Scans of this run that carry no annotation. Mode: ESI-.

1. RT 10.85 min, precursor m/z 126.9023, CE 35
> 57.3064/23
> 59.2817/20
> 59.3416/27
> 59.3552/19
> 75.4565/26
> 83.3996/22
> 91.4272/24
> 100.2441/23
> 100.3033/21
> 123.6499/23
> 126.9024/999

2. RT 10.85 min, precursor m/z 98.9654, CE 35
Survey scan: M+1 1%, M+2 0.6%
> 54.9822/903
> 60.9919/999
> 85.9688/860
> 86.0714/988

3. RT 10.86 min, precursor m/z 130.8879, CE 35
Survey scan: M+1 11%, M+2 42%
> 130.8881/999
> 131.0352/7

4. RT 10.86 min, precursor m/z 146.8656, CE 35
> 64.9954/6
> 65.0132/9
> 85.0280/8
> 86.8972/8
> 87.0072/8
> 105.0446/20
> 119.0239/9
> 146.8657/999

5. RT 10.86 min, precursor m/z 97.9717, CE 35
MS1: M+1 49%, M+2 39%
> 70.0285/819
> 71.9744/479
> 72.0312/489
> 81.9517/586
> 91.1275/492
> 97.9705/999

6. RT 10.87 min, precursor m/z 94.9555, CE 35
> 76.9687/999
> 94.9558/17

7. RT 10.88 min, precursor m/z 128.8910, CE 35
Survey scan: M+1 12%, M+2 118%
> 128.8909/999

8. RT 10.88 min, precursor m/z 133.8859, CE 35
> 65.0132/19
> 67.0151/6
> 92.0127/8
> 107.0238/10
> 123.9160/7
> 127.0709/6
> 133.8859/999

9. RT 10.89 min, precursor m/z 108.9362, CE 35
> 52.9605/22
> 56.9618/21
> 58.0286/75
> 64.0180/54
> 65.0132/30
> 67.0289/999
> 68.0129/136
> 79.0288/33
> 81.0445/48
> 82.0285/245
> 108.9362/195

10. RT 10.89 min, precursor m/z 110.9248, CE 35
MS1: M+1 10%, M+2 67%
> 70.0570/7
> 97.0954/7
> 110.9248/999

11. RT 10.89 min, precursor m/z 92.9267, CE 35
> 65.0133/28
> 73.0102/45
> 74.9896/26
> 92.9267/999

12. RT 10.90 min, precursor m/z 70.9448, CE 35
> 59.5228/57
> 60.0366/56
> 61.0776/56
> 63.7221/67
> 63.7840/74
> 64.0104/55
> 69.2959/52
> 70.9448/999

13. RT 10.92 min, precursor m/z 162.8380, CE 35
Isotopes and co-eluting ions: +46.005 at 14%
> 121.0508/12
> 136.0504/5
> 162.8381/999

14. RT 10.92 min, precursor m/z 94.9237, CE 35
> 76.9688/999
> 94.9238/43

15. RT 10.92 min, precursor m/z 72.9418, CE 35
> 51.5556/71
> 53.5217/53
> 54.5017/69
> 58.2667/67
> 65.2333/56
> 69.3420/67
> 72.9419/999

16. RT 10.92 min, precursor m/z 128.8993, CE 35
> 85.0283/999

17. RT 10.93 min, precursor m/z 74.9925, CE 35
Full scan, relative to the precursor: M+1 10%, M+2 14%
> 74.9926/999

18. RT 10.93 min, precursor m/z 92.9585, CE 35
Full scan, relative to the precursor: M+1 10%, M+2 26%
> 65.0132/224
> 65.9973/130
> 73.0101/76
> 74.9897/49
> 92.9586/999

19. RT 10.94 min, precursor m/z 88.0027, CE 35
> 59.3531/105
> 63.3963/97
> 75.3736/99
> 75.4514/109
> 75.5545/115
> 79.0382/143
> 88.0027/999

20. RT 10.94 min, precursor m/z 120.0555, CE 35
> 61.9871/377
> 65.0132/48
> 67.9364/29
> 79.0289/39
> 120.0555/999

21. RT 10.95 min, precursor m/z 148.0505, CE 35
> 61.0258/255
> 65.0133/349
> 74.9926/999
> 90.0785/266
> 92.0492/611
> 99.8609/214
> 106.0397/340
> 146.0960/284
> 148.0506/815

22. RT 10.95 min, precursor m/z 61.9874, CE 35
> 61.9871/999

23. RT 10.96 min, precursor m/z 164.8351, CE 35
> 61.9871/21
> 75.0073/9
> 82.0398/26
> 121.0283/94
> 149.0086/21
> 164.8357/999

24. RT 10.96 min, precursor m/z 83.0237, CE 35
> 63.9483/8
> 68.0622/7
> 79.0090/8
> 83.0238/999

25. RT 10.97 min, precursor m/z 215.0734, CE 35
> 65.9570/97
> 66.9648/204
> 92.0491/16
> 93.0525/32
> 138.0385/24
> 139.0416/19
> 142.9961/25
> 143.9998/43
> 144.0080/71
> 147.0999/90
> 149.1155/136
> 158.0072/16
> 159.0104/32
> 170.9129/18
> 171.0191/18
> 188.8790/679
> 189.8796/58
> 215.0735/999

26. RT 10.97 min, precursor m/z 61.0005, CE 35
> 60.9919/999

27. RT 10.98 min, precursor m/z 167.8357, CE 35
> 132.8667/999
> 167.8357/154

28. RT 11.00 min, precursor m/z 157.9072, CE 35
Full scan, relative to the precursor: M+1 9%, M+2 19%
> 61.9871/999
> 92.0492/24
> 157.9072/689

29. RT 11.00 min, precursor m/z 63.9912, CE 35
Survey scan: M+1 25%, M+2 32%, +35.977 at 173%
> 63.9612/9
> 63.9913/999
> 64.0178/6

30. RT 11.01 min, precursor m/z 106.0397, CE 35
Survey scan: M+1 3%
> 59.9952/24
> 64.0180/116
> 65.0133/155
> 106.0398/999

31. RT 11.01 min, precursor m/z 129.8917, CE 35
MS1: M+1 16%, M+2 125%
> 58.8976/8
> 63.9843/8
> 64.9477/7
> 65.0132/53
> 79.0682/8
> 79.1127/9
> 89.0131/17
> 90.1019/8
> 129.8918/999

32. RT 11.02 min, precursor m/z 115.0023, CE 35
> 52.0694/12
> 54.0452/11
> 71.0126/999
> 71.0490/43
> 72.9661/13
> 79.0558/12
> 115.0023/76

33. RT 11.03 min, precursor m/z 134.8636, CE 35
> 99.9245/9
> 134.8642/999

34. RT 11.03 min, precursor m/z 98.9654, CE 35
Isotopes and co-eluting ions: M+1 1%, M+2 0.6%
> 51.6497/746
> 54.4917/809
> 61.9993/774
> 62.3467/706
> 73.2655/990
> 78.7313/999
> 87.3012/937

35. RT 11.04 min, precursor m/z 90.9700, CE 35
> 50.0024/44
> 52.9375/6
> 59.9660/7
> 69.9461/6
> 72.8923/7
> 74.9895/92
> 90.9701/999

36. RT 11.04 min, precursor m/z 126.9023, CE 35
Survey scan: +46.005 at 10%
> 60.9837/47
> 68.0066/42
> 69.0960/33
> 79.9560/75
> 126.9025/999

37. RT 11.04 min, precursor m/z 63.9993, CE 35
> 63.9613/9
> 63.9914/999

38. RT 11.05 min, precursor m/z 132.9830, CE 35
> 65.0132/28
> 74.9896/22
> 74.9925/84
> 91.0289/19
> 93.0000/54
> 132.9832/999

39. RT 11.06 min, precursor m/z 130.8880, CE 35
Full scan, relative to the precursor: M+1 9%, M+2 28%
> 65.0132/13
> 87.0437/18
> 89.0133/27
> 90.0086/6
> 130.8881/999

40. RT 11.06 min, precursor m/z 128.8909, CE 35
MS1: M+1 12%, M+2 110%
> 52.9972/5
> 85.0282/73
> 128.8909/999

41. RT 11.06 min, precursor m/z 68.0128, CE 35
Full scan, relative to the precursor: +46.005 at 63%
> 50.0024/403
> 50.4781/17
> 54.2004/15
> 61.9118/16
> 63.2110/21
> 65.6154/18
> 65.7207/19
> 65.9973/36
> 68.0129/999

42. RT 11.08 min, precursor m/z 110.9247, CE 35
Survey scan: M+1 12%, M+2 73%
> 110.8942/11
> 110.9247/999
> 111.0187/36
> 111.0438/17

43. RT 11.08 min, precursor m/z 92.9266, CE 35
> 65.0132/72
> 65.0385/29
> 73.0103/78
> 74.9895/76
> 92.9268/999

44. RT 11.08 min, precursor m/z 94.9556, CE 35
> 76.9688/999

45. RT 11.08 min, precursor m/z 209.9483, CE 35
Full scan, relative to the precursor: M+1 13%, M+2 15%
> 61.9871/999
> 63.9612/15
> 64.9690/11
> 141.0005/48
> 151.9501/35
> 156.0115/34
> 209.9494/451

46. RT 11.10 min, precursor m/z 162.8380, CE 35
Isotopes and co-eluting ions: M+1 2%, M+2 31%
> 82.0398/8
> 121.0507/33
> 136.0506/10
> 162.8381/999

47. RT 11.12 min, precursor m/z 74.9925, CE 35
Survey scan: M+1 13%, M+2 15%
> 74.9925/999

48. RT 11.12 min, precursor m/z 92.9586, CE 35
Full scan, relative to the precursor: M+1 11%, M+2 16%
> 65.0132/188
> 65.0384/71
> 65.9973/120
> 67.0293/42
> 73.0103/224
> 74.9895/103
> 90.9701/127
> 92.9586/999

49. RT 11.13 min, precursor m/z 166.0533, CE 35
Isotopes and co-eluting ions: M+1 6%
> 74.9926/13
> 78.9789/6
> 79.9561/511
> 80.9639/45
> 90.0084/11
> 94.9796/7
> 122.0316/23
> 124.0503/6
> 127.1604/9
> 152.9099/5
> 154.9680/27
> 166.0534/999

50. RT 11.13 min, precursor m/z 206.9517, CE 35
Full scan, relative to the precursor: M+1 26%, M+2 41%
> 74.9925/19
> 119.0490/6
> 132.9832/71
> 148.9608/52
> 163.0393/5
> 166.9267/6
> 174.9404/6
> 206.9518/999

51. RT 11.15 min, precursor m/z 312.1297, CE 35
> 60.9919/273
> 72.9918/999
> 74.9926/81
> 81.9110/75
> 111.9586/84
> 147.0287/217
> 165.0394/132
> 191.0555/206
> 203.9823/84
> 224.9534/93
> 226.0516/107
> 237.9429/266
> 246.9483/105
> 250.9339/380
> 263.9226/191
> 272.9280/294
> 285.9047/103
> 285.9199/155

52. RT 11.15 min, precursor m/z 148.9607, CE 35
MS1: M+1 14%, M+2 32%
> 50.9619/8
> 73.9403/8
> 74.9925/556
> 75.9933/14
> 77.0919/8
> 78.9421/8
> 83.9099/8
> 90.9701/13
> 106.0396/13
> 111.0612/7
> 148.9608/999

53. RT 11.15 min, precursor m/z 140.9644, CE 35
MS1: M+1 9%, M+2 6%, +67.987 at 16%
> 63.9612/48
> 74.9925/999
> 75.9933/12
> 93.0334/13
> 140.9645/23

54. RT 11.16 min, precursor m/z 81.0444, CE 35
> 64.0180/38
> 65.0132/187
> 81.0445/999

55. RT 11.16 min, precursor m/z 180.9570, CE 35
> 74.9925/999
> 80.9156/64
> 108.0755/23
> 140.9645/424
> 158.9751/126
> 180.9573/33

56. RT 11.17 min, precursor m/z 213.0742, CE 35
> 63.9612/97
> 64.9690/208
> 65.9684/15
> 66.9648/6
> 92.0492/25
> 93.0526/32
> 136.0426/26
> 137.0464/16
> 141.0005/35
> 142.0040/44
> 146.0965/11
> 147.0997/71
> 148.1121/14
> 149.1154/117
> 156.0115/16
> 157.0151/20
> 213.0778/999

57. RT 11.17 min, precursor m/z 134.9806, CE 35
> 65.9972/11
> 74.9924/52
> 75.0075/15
> 76.9901/39
> 132.9831/30
> 134.9806/999

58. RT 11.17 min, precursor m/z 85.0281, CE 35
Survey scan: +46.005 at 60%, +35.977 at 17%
> 68.9549/116
> 69.9483/97
> 85.0282/999

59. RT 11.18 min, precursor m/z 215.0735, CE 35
> 65.9570/102
> 66.9648/224
> 74.9925/22
> 92.0493/29
> 93.0526/30
> 132.9832/31
> 138.0386/27
> 139.0419/21
> 142.9962/34
> 143.9997/40
> 144.0079/56
> 147.0997/80
> 148.9608/155
> 149.1154/135
> 159.0107/23
> 174.9403/50
> 192.9513/26
> 215.0735/999

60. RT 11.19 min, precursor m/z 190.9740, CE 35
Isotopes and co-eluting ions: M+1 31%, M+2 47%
> 72.9918/12
> 90.9701/16
> 132.9832/53
> 147.0288/13
> 150.9581/13
> 164.9385/38
> 190.9740/999

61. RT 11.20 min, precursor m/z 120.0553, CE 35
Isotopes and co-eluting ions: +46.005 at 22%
> 61.9870/130
> 65.0132/40
> 79.0288/49
> 97.1051/26
> 98.9553/21
> 120.0555/999

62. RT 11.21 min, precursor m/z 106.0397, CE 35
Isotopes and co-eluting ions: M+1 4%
> 59.9952/40
> 64.0180/110
> 65.0132/129
> 73.0692/7
> 74.0465/8
> 79.0288/8
> 92.9241/7
> 102.9220/9
> 103.9190/16
> 106.0398/999

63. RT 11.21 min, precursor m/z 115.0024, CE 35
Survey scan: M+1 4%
> 59.0125/74
> 71.0126/999
> 71.0489/43
> 73.0395/20
> 74.9925/104
> 77.0100/11
> 115.0022/76
> 115.0063/11

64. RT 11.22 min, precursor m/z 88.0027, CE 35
> 51.9965/151
> 54.9861/185
> 88.0027/999

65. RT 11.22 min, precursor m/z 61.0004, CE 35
> 60.9918/999

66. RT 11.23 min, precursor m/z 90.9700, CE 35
> 50.0024/12
> 58.9488/6
> 59.9660/9
> 74.9895/96
> 80.0708/7
> 90.9701/999

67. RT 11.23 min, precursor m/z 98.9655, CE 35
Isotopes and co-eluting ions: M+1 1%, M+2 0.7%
> 69.9651/999
> 70.0694/988

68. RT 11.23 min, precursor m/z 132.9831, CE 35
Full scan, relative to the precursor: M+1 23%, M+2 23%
> 65.0131/8
> 67.0289/5
> 74.9925/91
> 93.0001/26
> 106.0397/6
> 132.9832/999

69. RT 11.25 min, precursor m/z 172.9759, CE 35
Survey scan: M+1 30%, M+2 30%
> 65.0132/29
> 67.0289/17
> 74.9925/474
> 81.0445/22
> 90.9701/124
> 91.0288/39
> 111.0438/16
> 111.0802/34
> 119.0238/22
> 129.0545/27
> 129.0912/18
> 132.0556/79
> 132.9832/999
> 133.9840/34
> 146.0347/23
> 146.0714/17
> 154.9464/461
> 172.9759/812

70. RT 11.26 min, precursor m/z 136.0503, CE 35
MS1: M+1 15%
> 61.9871/427
> 63.9612/429
> 69.0168/263
> 81.0446/279
> 96.0316/393
> 106.0397/346
> 109.0395/327
> 133.9837/411
> 136.0504/999

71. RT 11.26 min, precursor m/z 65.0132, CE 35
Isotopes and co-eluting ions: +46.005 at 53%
> 63.9612/10
> 64.0054/20
> 64.9690/15
> 65.0133/999

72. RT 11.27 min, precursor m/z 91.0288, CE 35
> 50.0024/184
> 59.9661/105
> 74.9895/970
> 75.9609/65
> 91.0289/999

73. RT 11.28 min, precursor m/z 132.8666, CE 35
> 65.0132/14
> 74.9925/219
> 91.0288/13
> 93.0000/79
> 106.0398/20
> 132.8667/999

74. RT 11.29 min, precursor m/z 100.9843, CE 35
> 56.9945/654
> 57.0334/214
> 58.0285/355
> 58.9653/114
> 60.9918/330
> 63.9423/143
> 68.9660/144
> 72.0440/116
> 74.9925/999
> 79.9420/130

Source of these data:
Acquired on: Q Exactive
Treatment: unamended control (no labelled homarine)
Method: HILIC negative mode DDA
Material: marine particulate matter on filter
Setting: Puget Sound seawater, 8 m depth, summer
Latitude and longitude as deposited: 48.15 N, 123.01 W
Time: 0 hours
Data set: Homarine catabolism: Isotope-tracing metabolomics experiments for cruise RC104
